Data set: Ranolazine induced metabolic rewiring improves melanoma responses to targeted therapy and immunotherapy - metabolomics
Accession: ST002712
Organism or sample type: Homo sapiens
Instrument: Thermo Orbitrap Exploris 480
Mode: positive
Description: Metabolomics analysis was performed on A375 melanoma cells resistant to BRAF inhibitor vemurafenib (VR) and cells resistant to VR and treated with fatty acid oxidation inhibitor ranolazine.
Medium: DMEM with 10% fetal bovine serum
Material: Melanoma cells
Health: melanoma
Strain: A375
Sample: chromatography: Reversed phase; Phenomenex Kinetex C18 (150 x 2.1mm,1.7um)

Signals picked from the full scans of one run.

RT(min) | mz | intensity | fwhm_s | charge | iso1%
2.85 | 80.050 | 2.7e7 | 1 | - | -
2.85 | 85.076 | 1.6e6 | 1 | - | -
2.87 | 358.244 | 1.1e6 | 5 | 2 | 44
2.87 | 81.045 | 2.6e6 | 2 | - | -
2.88 | 353.266 | 1.4e6 | 2 | 1 | 20
2.88 | 331.284 | 6.2e6 | 2 | 1 | 20
2.88 | 313.274 | 2.9e6 | 2 | 1 | 22
2.90 | 85.076 | 1.3e6 | 3 | - | -
2.91 | 80.050 | 1.2e7 | 1 | - | -
2.91 | 80.050 | 1.5e7 | 2 | - | -
2.92 | 80.050 | 1.9e7 | 1 | - | -
2.92 | 782.567 | 1.4e6 | 14 | 1 | 48
2.93 | 80.050 | 1.9e7 | 2 | - | -
2.94 | 80.050 | 1.9e7 | 2 | - | -
2.94 | 110.020 | 1.6e6 | 5 | - | -
2.95 | 81.045 | 3.0e6 | 4 | - | -
2.97 | 80.050 | 2.0e7 | 2 | - | -
2.98 | 80.050 | 2.1e7 | 1 | - | -
2.98 | 83.060 | 2.3e6 | 2 | - | -
2.98 | 124.087 | 2.1e6 | 2 | - | -
2.98 | 99.055 | 1.5e6 | 1 | - | -
3.00 | 81.045 | 3.1e6 | 4 | - | -
3.00 | 113.071 | 2.2e6 | 2 | - | -
3.02 | 80.050 | 2.0e7 | 3 | - | -
3.03 | 80.050 | 2.1e7 | 1 | - | -
3.04 | 110.020 | 1.3e6 | 2 | - | -
3.04 | 425.215 | 1.0e6 | 10 | 1 | 22
3.04 | 80.050 | 2.2e7 | 2 | - | -
3.06 | 81.045 | 1.9e6 | 2 | - | -
3.06 | 80.050 | 2.5e7 | 3 | - | -
3.06 | 113.071 | 1.6e6 | 1 | - | -
3.08 | 113.071 | 4.5e6 | 1 | 1 | 5
3.08 | 124.087 | 4.1e6 | 1 | 1 | 6
3.08 | 81.045 | 4.0e6 | 3 | 1 | 4
3.08 | 85.076 | 3.6e6 | 1 | 1 | 3
3.08 | 99.055 | 2.5e6 | 1 | 1 | 4
3.08 | 140.082 | 1.5e6 | 1 | 1 | 6
3.08 | 87.092 | 1.0e6 | 2 | 1 | 3
3.09 | 80.050 | 2.6e7 | 1 | 1 | 6
3.10 | 80.050 | 2.4e7 | 2 | 1 | 6
3.11 | 647.392 | 1.9e6 | 4 | 1 | 40
3.11 | 110.020 | 1.2e6 | 6 | - | -
3.11 | 704.452 | 1.8e6 | 3 | 1 | 50
3.12 | 80.050 | 2.4e7 | 2 | - | -
3.12 | 642.437 | 4.2e6 | 3 | 1 | 42
3.13 | 124.087 | 1.8e6 | 2 | - | -
3.13 | 99.055 | 1.2e6 | 2 | - | -
3.17 | 80.050 | 2.4e7 | 2 | 1 | 6
3.20 | 80.050 | 2.2e7 | 1 | - | -
3.20 | 113.071 | 2.2e6 | 3 | - | -
3.20 | 83.061 | 2.1e6 | 3 | - | -
3.20 | 99.055 | 1.4e6 | 3 | - | -
3.21 | 80.050 | 2.4e7 | 3 | - | -
3.23 | 124.087 | 2.8e6 | 6 | - | -
3.26 | 80.050 | 2.2e7 | 2 | - | -
3.26 | 113.071 | 1.2e6 | 2 | - | -
3.27 | 80.050 | 2.3e7 | 2 | 1 | 0
3.28 | 81.045 | 3.0e6 | 2 | - | -
3.30 | 85.076 | 1.0e6 | 5 | - | -
3.32 | 81.045 | 2.9e6 | 1 | - | -
3.33 | 359.316 | 2.7e6 | 3 | 1 | 22
3.33 | 113.071 | 2.2e6 | 1 | - | -
3.33 | 99.055 | 2.0e6 | 1 | - | -
3.33 | 760.585 | 4.3e6 | 4 | 1 | 49
3.33 | 124.087 | 2.2e6 | 3 | - | -
3.33 | 381.298 | 2.1e6 | 2 | 1 | 22
3.33 | 786.601 | 1.8e6 | 4 | 1 | 48
3.33 | 341.305 | 1.2e6 | 2 | 1 | 22
3.34 | 80.050 | 5.0e6 | 2 | - | -
3.35 | 80.050 | 1.1e7 | 1 | - | -
3.38 | 81.045 | 3.2e6 | 5 | - | -
3.38 | 80.050 | 1.4e7 | 2 | - | -
3.39 | 113.071 | 1.5e6 | 1 | - | -
3.40 | 113.071 | 2.5e6 | 3 | - | -
3.40 | 80.050 | 2.2e7 | 2 | - | -
3.40 | 83.061 | 2.1e6 | 3 | - | -
3.40 | 85.076 | 1.5e6 | 2 | - | -
3.41 | 124.087 | 1.6e6 | 2 | - | -
3.42 | 80.050 | 2.0e7 | 1 | 1 | 0
3.44 | 80.050 | 1.8e7 | 1 | - | -
3.45 | 80.050 | 1.8e7 | 2 | - | -
3.45 | 99.055 | 1.3e6 | 2 | - | -
3.46 | 80.050 | 1.9e7 | 1 | - | -
3.46 | 113.071 | 1.6e6 | 3 | - | -
3.47 | 80.050 | 1.8e7 | 1 | - | -
3.48 | 83.060 | 1.9e6 | 3 | - | -
3.49 | 124.087 | 2.6e6 | 2 | - | -
3.49 | 85.076 | 1.7e6 | 2 | - | -
3.49 | 80.050 | 1.9e7 | 2 | - | -
3.49 | 83.061 | 2.1e6 | 1 | - | -
3.51 | 80.050 | 2.0e7 | 1 | - | -
3.51 | 85.076 | 1.5e6 | 2 | - | -
3.51 | 81.045 | 2.6e6 | 2 | - | -
3.52 | 80.050 | 1.9e7 | 2 | - | -
3.53 | 99.055 | 1.5e6 | 2 | - | -
3.54 | 81.045 | 4.7e6 | 1 | - | -
3.54 | 124.087 | 3.0e6 | 2 | 1 | 7
3.54 | 123.079 | 1.1e6 | 1 | 1 | 6
3.56 | 619.361 | 4.8e6 | 2 | 1 | 40
3.56 | 614.405 | 2.6e6 | 2 | 1 | 38
